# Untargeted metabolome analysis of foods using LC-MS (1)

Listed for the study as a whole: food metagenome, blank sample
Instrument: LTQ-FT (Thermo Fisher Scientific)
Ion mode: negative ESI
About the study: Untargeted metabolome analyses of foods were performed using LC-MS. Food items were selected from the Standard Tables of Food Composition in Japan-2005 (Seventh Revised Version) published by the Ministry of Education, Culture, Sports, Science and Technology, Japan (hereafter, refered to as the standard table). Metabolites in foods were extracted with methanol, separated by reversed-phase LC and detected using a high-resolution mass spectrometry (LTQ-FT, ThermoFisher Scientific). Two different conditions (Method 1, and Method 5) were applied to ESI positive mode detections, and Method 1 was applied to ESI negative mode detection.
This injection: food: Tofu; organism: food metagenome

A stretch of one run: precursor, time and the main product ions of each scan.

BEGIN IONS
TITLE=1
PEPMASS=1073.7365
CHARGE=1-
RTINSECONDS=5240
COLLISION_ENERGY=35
579.4868 71
653.6974 88
877.0135 46
987.3835 53
995.4597 43
1014.1963 64
1037.7119 100
END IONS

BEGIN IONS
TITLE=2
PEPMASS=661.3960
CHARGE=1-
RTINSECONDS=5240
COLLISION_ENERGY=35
359.1517 38
365.2279 28
393.0782 23
465.5543 72
485.4014 77
527.5585 100
585.4664 36
602.0389 22
603.6061 28
604.9294 71
615.3604 60
625.2618 41
626.1807 47
643.7440 39
END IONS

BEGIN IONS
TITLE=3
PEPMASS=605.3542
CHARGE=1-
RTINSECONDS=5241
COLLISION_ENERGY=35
281.2519 32
295.3604 5
323.0676 37
335.1096 4
341.1445 100
455.3682 3
490.1617 4
560.4719 4
567.4405 3
568.2112 5
569.1783 5
570.1446 5
587.1186 6
587.7287 8
END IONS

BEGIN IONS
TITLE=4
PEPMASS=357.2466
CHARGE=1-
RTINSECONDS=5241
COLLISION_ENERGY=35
187.0972 2
201.1417 2
213.1389 2
229.2362 3
297.3199 5
299.2935 6
301.2877 2
311.3878 2
313.3760 4
315.3326 3
321.0446 5
323.2998 10
339.3290 100
341.3847 12
END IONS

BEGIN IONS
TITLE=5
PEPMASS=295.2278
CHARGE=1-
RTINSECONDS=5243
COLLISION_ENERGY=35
171.1194 36
179.1556 10
181.1854 2
195.1980 22
277.2416 100
END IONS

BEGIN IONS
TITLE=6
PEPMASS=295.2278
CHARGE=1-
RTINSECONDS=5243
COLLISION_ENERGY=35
113.0853 3
171.0431 47
172.1150 7
179.1083 17
180.1307 3
181.0518 3
195.0819 26
196.1890 6
251.2736 7
277.2421 100
278.2365 38
END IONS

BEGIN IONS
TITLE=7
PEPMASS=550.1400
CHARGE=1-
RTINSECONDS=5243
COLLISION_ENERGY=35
201.7766 13
219.8974 57
406.0034 4
454.1668 100
460.2017 3
502.9695 7
504.0987 6
505.3388 6
511.3024 4
512.2709 6
514.1190 42
531.4555 6
532.1788 8
535.2733 5
END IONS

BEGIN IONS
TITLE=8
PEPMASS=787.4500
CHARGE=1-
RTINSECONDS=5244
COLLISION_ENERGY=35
293.2276 4
295.3273 6
419.1886 4
441.2390 5
454.2263 5
456.2338 100
457.3078 38
699.4920 10
700.5171 6
748.5397 7
749.5356 12
750.5434 10
751.5303 14
768.8502 4
END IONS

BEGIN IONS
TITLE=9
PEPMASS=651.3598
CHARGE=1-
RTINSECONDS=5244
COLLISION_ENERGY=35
355.2573 10
559.2606 3
566.9005 3
591.2973 3
597.7072 6
605.2082 100
607.4774 3
615.0016 3
615.7290 6
633.4439 4
634.2390 4
END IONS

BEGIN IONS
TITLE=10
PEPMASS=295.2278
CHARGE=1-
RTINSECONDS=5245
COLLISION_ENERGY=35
113.0792 3
171.0953 48
172.1011 9
179.1077 11
181.1828 2
195.1208 22
196.1857 5
251.2813 6
277.2471 100
278.2310 37
END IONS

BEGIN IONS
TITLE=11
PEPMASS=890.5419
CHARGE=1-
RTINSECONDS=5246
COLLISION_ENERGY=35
759.5620 16
785.5274 3
829.9252 9
830.5552 100
831.5008 3
844.2598 35
854.6176 2
872.0839 3
END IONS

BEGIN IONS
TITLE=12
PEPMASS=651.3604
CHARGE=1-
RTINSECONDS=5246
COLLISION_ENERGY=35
323.0751 3
341.0112 3
353.4371 2
355.2350 5
391.4142 2
591.4800 2
604.7543 9
605.3893 100
607.3261 3
615.3256 3
633.3013 8
END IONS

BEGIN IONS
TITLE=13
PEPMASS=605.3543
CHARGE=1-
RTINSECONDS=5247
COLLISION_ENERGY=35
245.2430 3
264.9823 2
281.2177 64
323.2001 39
341.1695 100
456.8314 2
525.3878 2
559.5486 5
561.2756 5
569.5663 6
587.2346 10
588.6442 4
END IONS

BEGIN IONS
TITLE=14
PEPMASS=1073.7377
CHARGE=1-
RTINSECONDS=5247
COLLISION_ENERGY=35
795.7262 18
804.2152 32
815.9017 9
1038.8668 100
END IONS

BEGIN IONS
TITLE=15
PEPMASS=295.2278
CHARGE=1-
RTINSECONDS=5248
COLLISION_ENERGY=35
113.0445 3
171.0767 58
172.0682 13
179.0520 10
180.0720 2
181.1622 3
195.1202 20
196.1846 8
251.2446 7
259.8406 3
277.2387 100
278.2930 63
END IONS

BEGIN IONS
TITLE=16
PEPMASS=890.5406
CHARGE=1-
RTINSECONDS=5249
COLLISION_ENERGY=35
759.3940 18
829.8495 4
830.5850 100
831.8943 2
843.9222 5
844.5345 22
854.3725 8
END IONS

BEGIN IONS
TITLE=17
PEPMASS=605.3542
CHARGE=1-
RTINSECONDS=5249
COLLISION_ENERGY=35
281.2966 50
323.1749 36
341.1857 100
347.9614 4
351.6525 3
383.0355 3
535.5173 5
567.5624 3
569.0843 10
570.2515 18
573.3164 3
587.2342 11
588.1938 5
600.7761 4
END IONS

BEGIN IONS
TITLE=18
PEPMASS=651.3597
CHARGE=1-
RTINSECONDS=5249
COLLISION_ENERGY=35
295.3306 3
392.2601 2
518.4959 3
579.3445 2
605.2753 100
606.3841 4
608.4832 3
624.2352 3
631.0540 2
END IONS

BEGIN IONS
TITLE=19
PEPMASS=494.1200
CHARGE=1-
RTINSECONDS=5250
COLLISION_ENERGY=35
447.5093 2
455.2239 21
456.2213 100
457.3439 55
458.2625 62
459.1711 3
475.4414 3
479.2260 2
END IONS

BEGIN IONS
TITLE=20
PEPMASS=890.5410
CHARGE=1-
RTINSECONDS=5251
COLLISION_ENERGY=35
704.3809 3
759.5983 20
773.5819 3
785.4160 4
830.0161 17
830.6674 100
844.5671 47
852.3541 2
854.6905 2
END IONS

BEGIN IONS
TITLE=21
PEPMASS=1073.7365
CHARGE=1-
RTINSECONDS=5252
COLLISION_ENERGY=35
506.3378 70
744.4232 17
831.0922 19
924.5549 75
936.6844 100
1015.5427 47
1027.8903 43
1038.3936 100
END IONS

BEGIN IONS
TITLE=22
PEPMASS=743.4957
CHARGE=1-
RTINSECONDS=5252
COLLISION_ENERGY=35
282.9684 12
295.7069 7
311.1422 15
385.0652 7
393.2166 7
413.3275 10
427.1088 8
482.2640 7
574.2584 14
584.7275 19
605.6491 9
697.0942 100
716.2386 14
725.8395 11
END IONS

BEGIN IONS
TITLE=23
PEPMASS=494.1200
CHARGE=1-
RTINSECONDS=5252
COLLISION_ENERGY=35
455.2386 14
456.2602 100
457.3436 28
458.2799 55
475.3483 5
476.3336 4
477.4190 3
479.3448 3
END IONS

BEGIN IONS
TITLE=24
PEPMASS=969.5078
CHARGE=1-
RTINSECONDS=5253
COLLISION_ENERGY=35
504.8539 19
515.5397 57
639.1735 31
821.3848 100
822.0954 14
822.7361 24
853.2913 11
881.0818 19
915.0527 34
923.4151 76
931.4297 26
934.6871 39
947.1303 48
948.9810 54
END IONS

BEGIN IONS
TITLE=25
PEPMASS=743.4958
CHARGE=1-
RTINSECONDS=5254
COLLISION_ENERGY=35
267.1630 15
311.3135 76
329.2112 20
371.4244 19
447.2408 20
463.1048 17
605.2603 63
623.2911 22
655.7183 20
659.1440 47
697.2047 100
699.3073 36
707.3363 24
725.5378 15
END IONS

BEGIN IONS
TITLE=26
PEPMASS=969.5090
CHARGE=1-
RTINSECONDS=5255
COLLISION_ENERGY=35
494.3773 63
639.1693 55
657.0590 27
745.2879 20
761.4902 40
823.7481 14
836.9847 28
847.8478 33
852.3073 34
881.6043 14
900.0134 30
903.5482 34
909.4483 100
951.2404 67
END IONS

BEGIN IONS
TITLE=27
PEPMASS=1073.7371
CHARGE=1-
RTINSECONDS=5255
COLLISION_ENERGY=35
329.4052 28
551.1664 43
894.4423 48
937.6080 20
1015.7963 41
1018.8956 71
1031.2048 18
1056.6294 100
END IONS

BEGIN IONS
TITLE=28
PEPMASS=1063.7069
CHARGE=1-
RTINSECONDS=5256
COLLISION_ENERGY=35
329.3294 100
619.7839 11
623.4143 7
625.5154 30
641.3865 37
715.1746 14
788.5917 7
839.5710 42
863.7998 39
885.3385 7
935.2655 8
953.7244 44
1021.4299 15
1027.7504 21
END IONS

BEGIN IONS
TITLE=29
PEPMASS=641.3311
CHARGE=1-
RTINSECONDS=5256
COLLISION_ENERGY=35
209.1423 14
279.2609 7
311.3610 9
323.0959 27
341.1653 59
433.3289 8
479.3524 7
545.6844 11
594.9595 20
604.6636 23
605.3047 100
622.2996 10
623.2415 22
624.0054 16
END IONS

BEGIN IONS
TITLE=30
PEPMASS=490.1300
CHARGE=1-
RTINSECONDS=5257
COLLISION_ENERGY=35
454.1764 100
END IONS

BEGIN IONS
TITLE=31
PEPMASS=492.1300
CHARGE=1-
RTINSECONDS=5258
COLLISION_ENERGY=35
454.1911 45
455.2500 35
456.2097 100
END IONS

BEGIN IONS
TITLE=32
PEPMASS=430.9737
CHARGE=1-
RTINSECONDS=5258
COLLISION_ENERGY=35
168.9398 100
230.8553 8
233.1621 5
281.0211 88
281.7957 5
286.1061 10
341.2602 5
386.2281 10
387.3660 13
392.4817 7
393.2799 14
394.1701 8
412.2538 6
413.3047 32
END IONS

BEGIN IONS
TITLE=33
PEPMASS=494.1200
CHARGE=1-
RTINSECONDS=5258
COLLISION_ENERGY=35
448.1042 2
455.3748 33
456.3033 100
457.3326 47
458.2556 60
459.0706 2
475.3415 2
END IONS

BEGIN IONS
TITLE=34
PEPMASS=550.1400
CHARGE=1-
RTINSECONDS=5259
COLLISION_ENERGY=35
201.8066 18
219.8955 75
454.2399 100
504.0370 2
506.4977 4
512.0685 6
513.2540 3
514.1985 38
532.2876 3
END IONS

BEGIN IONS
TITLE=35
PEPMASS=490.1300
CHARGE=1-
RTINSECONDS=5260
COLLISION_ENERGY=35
452.1487 2
454.2137 100
END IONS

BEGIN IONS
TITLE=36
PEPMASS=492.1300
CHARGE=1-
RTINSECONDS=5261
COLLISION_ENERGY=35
454.2271 47
455.2513 24
456.2437 100
END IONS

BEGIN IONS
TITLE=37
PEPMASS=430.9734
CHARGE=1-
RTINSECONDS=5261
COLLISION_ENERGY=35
168.9525 88
281.0094 100
286.1403 11
321.3024 7
329.4012 9
339.2795 8
341.2617 8
371.1744 8
386.3656 9
387.3865 12
394.1634 7
395.3963 10
412.7807 10
413.4400 20
END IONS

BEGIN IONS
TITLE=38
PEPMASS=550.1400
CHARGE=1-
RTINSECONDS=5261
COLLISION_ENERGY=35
166.9698 2
201.8670 11
219.8691 49
454.2818 100
503.3295 2
512.5493 2
514.2224 36
531.4959 8
532.2878 5
535.3593 5
540.9028 2
END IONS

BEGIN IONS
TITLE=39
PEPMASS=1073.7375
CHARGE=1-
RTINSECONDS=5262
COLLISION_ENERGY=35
393.2045 50
815.3712 74
837.0752 91
882.9781 75
906.5576 65
1037.6139 100
END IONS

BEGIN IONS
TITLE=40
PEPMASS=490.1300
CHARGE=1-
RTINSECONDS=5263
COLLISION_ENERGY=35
454.2347 100
455.1195 3
END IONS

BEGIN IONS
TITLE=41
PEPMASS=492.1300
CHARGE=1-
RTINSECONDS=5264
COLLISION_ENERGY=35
454.2505 63
455.4873 35
456.2438 100
457.0773 4
END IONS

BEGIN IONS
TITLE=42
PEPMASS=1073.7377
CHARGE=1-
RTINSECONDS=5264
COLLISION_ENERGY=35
729.4125 21
765.6305 47
795.7302 34
921.5054 50
1034.9691 38
1037.3049 56
1045.6455 100
END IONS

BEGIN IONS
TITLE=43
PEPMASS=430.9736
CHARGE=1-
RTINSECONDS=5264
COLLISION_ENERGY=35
168.8709 100
230.9911 11
281.0999 73
282.1177 8
339.2570 10
340.9761 15
341.9855 8
348.8629 10
360.3852 7
373.1323 11
385.2248 6
386.2249 11
411.2741 6
413.3238 10
END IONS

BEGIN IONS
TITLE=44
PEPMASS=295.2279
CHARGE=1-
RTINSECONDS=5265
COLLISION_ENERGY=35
112.9824 2
171.0120 20
179.1627 4
181.1483 2
195.0800 26
251.1419 10
259.8024 5
267.2148 3
277.2078 100
279.0915 7
END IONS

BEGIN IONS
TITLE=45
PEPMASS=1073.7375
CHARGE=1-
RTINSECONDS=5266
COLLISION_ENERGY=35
478.5816 99
795.7477 100
827.8341 31
921.4696 58
965.0107 28
974.8940 66
1019.7079 75
1037.6160 46
END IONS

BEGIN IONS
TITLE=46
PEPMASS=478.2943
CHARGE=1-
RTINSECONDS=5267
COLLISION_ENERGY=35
196.0811 2
281.2947 100
END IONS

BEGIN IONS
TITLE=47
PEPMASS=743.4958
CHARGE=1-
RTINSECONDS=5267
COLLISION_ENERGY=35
295.2728 22
311.2664 42
384.9697 29
520.3564 20
606.9154 36
625.9664 35
628.2154 16
690.5591 20
697.7458 100
698.5765 53
706.3151 53
708.4789 49
725.7875 60
726.6310 42
END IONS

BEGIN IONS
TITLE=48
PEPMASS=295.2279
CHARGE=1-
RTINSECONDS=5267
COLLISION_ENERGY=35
113.0312 2
171.1134 28
179.1038 7
195.2157 26
197.1103 3
233.2511 4
251.2255 13
253.1433 2
259.9576 7
267.2510 3
277.2976 100
279.2319 8
END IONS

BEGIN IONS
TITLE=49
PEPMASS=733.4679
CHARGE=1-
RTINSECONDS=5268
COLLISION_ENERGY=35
273.1581 34
479.3092 34
480.4888 71
489.4454 48
630.9167 44
652.6331 61
686.9123 72
689.0439 85
696.6436 89
697.3379 95
701.6776 45
713.2695 76
714.5953 100
731.7361 49
END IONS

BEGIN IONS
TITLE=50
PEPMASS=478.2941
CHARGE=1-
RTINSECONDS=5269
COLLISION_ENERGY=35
281.2846 100
END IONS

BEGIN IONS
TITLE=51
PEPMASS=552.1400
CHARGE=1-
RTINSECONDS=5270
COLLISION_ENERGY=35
201.8759 12
203.8820 21
219.8059 25
221.0812 11
221.9071 69
454.3748 21
455.2569 33
456.2382 100
506.3181 7
507.2567 7
514.2265 17
515.2003 9
516.2112 31
534.3660 5
END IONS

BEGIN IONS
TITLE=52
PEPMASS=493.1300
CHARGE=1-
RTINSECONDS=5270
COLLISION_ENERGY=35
447.1771 3
454.2723 47
455.3260 44
456.2212 100
457.2530 86
458.3368 3
475.3163 2
END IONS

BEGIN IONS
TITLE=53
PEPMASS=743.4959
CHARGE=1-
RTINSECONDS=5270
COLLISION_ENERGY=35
260.0306 9
399.7483 11
414.2567 16
431.7047 11
655.0820 23
682.7037 17
698.2353 100
705.5883 10
713.1395 27
721.6658 15
726.2068 63
726.9945 17
730.4515 14
735.5314 54
END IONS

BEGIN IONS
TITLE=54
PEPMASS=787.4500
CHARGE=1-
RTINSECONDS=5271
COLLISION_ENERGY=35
295.3055 2
441.2829 2
454.3017 10
455.5591 26
456.2380 100
457.2136 31
699.5243 3
734.7664 3
741.3693 3
748.6135 4
749.5670 4
750.6140 8
751.5445 9
END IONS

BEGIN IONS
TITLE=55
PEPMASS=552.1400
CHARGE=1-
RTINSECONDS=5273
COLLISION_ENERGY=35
201.8097 4
203.8353 11
219.8899 20
220.7690 6
221.8405 67
454.2733 11
455.2539 34
456.2576 100
478.3726 7
504.5884 5
514.3803 17
515.4077 14
516.3256 37
533.9490 4
END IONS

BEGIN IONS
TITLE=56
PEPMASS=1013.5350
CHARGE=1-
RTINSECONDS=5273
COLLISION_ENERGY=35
490.2889 22
915.4564 12
939.4960 9
977.8059 10
989.6863 8
995.1375 100
END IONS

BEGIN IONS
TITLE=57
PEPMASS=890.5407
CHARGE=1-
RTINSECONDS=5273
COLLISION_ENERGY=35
759.5018 19
803.0258 2
829.2364 3
830.5790 100
843.9559 6
844.6475 32
854.7070 7
858.1547 3
END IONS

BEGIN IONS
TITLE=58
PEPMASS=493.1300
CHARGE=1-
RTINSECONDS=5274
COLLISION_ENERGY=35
454.2399 43
455.3885 25
456.2539 100
457.2245 43
458.2878 2
END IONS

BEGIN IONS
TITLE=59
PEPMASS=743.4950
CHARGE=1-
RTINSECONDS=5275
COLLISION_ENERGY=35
311.3126 45
329.3400 17
385.1476 18
605.3463 40
615.3925 10
623.7468 10
648.9730 7
697.3918 100
707.0599 29
712.1076 13
715.7854 9
719.9964 8
725.1603 7
726.3326 9
END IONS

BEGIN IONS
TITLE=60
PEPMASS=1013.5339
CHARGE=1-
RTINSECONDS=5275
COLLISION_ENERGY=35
507.1857 30
639.0114 67
671.4879 14
680.6896 27
839.7078 24
899.4543 42
929.1761 46
967.0819 74
969.2163 40
975.4832 27
985.6541 73
994.9335 100
END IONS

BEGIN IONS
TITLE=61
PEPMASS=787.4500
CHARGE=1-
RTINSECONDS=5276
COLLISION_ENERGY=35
311.3501 2
441.1391 5
454.2465 12
455.3409 19
456.2395 100
457.2416 39
699.6028 2
700.6300 2
748.6321 8
749.6138 6
750.5301 10
751.5306 8
768.7259 2
769.6456 2
END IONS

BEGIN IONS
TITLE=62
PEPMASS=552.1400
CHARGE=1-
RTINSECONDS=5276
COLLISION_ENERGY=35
201.7659 5
203.8511 18
219.8805 23
220.8268 4
221.8277 64
454.2695 12
455.2328 29
456.2306 100
506.0870 4
508.2332 5
514.2949 8
515.3998 10
516.1898 21
533.5883 3
END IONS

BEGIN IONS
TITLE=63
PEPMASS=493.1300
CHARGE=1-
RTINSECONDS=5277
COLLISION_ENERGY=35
454.2350 40
455.2564 29
456.2177 100
457.2238 58
END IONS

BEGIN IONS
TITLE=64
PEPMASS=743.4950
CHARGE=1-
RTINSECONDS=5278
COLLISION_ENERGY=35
311.3195 47
385.2390 12
398.9630 8
514.3482 7
527.2741 8
605.7211 16
607.2565 7
690.1762 9
697.2857 100
705.1995 10
707.4963 9
724.2536 8
724.9107 29
725.5897 12
END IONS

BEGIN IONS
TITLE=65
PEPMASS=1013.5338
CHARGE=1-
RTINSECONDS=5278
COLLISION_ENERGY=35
519.9924 100
845.5493 29
883.7756 42
899.5935 53
912.4532 22
928.5956 38
939.9021 19
953.8198 22
966.8672 21
995.2324 64
END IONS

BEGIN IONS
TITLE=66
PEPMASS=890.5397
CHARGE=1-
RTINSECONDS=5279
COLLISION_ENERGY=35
759.4812 19
785.5988 4
830.4608 100
831.1883 2
844.3597 42
846.2599 2
852.4936 5
854.4997 3
872.5241 3
END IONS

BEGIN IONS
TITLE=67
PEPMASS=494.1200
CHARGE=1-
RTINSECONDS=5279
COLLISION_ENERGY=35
449.0690 5
450.2845 3
455.5436 12
456.3327 100
457.2659 15
458.2022 64
459.2780 3
475.3695 2
476.3488 3
477.3073 2
END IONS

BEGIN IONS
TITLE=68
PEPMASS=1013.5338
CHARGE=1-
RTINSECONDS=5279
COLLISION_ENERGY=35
699.3207 21
908.2997 42
984.6250 9
987.1078 31
1000.5348 100
END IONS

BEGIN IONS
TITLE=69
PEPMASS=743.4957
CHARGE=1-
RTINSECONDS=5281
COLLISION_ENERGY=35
311.2259 41
372.9435 9
412.8681 10
464.9129 7
623.4474 12
652.0273 16
659.0825 5
697.2828 100
708.0300 11
715.5515 6
724.0694 12
724.8466 16
725.5034 30
741.1304 5
END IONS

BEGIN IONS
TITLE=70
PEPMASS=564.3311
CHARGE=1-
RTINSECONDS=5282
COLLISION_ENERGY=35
468.2988 5
504.4142 100
528.2100 8
END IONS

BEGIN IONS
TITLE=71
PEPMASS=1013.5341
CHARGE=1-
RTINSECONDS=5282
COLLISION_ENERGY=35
353.7211 19
713.1255 16
827.6327 100
968.2272 93
987.3035 34
996.2759 14
997.6595 70
END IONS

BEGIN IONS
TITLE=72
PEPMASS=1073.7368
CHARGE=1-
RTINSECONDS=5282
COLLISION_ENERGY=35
659.1530 23
701.7498 45
761.9472 100
800.4731 82
876.6281 75
901.6139 82
911.0348 28
928.3458 72
1000.4773 36
1015.7549 29
1030.3840 51
1036.7361 86
1044.8947 85
1055.9905 50
END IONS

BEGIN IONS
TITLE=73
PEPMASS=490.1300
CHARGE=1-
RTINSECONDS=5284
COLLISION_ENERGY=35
452.2399 2
454.2186 100
END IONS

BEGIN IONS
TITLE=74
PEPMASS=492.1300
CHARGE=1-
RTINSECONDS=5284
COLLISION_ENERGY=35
454.2334 51
455.3934 43
456.2579 100
END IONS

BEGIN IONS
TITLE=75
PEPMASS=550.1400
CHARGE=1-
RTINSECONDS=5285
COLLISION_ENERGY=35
201.8692 14
219.8012 68
454.2952 100
504.2244 3
505.1924 3
506.1382 3
511.9234 3
514.1697 38
531.6103 2
532.3508 4
541.2096 2
END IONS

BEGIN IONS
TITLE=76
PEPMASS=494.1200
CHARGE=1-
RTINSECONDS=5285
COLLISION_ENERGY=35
447.3245 3
448.1391 5
449.1873 2
456.1068 100
457.3060 32
458.2380 50
459.5023 4
479.2822 7
END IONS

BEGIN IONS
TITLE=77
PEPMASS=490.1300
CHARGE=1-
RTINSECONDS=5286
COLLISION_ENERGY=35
452.2809 2
454.1762 100
END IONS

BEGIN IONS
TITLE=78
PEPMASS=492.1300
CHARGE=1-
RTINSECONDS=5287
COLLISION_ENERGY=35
454.2665 54
455.4241 46
456.2465 100
END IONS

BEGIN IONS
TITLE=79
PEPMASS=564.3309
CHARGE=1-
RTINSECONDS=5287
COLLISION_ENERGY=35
504.4036 100
END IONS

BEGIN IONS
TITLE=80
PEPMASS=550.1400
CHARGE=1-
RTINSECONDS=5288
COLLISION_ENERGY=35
201.8999 12
219.8356 68
454.2408 100
505.4579 2
512.0468 5
513.6277 8
514.3154 29
532.1908 3
END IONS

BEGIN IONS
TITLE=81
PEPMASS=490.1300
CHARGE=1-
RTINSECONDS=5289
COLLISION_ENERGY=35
452.2533 3
454.1874 100
END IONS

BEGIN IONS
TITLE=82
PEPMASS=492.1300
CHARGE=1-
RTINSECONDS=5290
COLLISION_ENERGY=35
454.2240 45
455.2357 26
456.2403 100
END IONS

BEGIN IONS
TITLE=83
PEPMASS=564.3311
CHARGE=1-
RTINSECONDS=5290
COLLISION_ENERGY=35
468.2093 3
504.3533 100
528.0453 3
END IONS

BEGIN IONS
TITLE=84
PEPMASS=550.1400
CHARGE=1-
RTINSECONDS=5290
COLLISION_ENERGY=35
201.8266 12
219.7905 52
454.1608 100
504.3633 3
512.3731 4
514.2042 28
532.3394 5
END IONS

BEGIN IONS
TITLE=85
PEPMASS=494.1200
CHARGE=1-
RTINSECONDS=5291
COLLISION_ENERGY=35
455.3949 20
456.2468 100
457.2112 40
458.2094 77
475.2978 2
479.2687 4
END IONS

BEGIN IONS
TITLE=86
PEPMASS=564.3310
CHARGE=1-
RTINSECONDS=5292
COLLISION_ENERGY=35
504.3520 100
505.4680 35
END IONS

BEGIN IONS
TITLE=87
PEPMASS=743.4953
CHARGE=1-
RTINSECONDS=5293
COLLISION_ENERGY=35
242.8771 12
281.2520 45
294.2839 19
295.3027 29
311.3448 23
386.3264 25
465.5218 40
681.2051 13
682.2183 24
698.2281 100
708.4161 38
725.6266 19
726.7652 39
735.0158 27
END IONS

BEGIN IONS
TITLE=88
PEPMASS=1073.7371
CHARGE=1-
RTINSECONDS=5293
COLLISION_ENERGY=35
479.5371 23
491.4855 37
791.2449 80
911.6788 68
921.6233 100
963.3878 51
1004.2389 30
1014.3794 18
1016.1259 34
1027.5277 62
1037.3604 25
END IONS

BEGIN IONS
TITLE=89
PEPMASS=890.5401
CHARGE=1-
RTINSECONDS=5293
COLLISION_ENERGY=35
295.2505 3
759.4161 18
830.5435 100
844.4449 32
852.4749 8
854.4804 3
871.9189 3
END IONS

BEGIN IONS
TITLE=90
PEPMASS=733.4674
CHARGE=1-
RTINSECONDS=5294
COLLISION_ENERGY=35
291.1969 49
329.0292 34
396.4824 26
438.1719 28
479.0338 29
480.5557 70
645.2128 25
696.5615 100
697.7007 70
716.5933 43
717.5588 46
718.7878 33
722.1525 50
723.4456 28
END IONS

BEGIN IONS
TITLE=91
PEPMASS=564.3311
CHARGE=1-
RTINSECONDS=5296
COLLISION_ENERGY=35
504.4188 100
505.4300 51
521.0726 2
END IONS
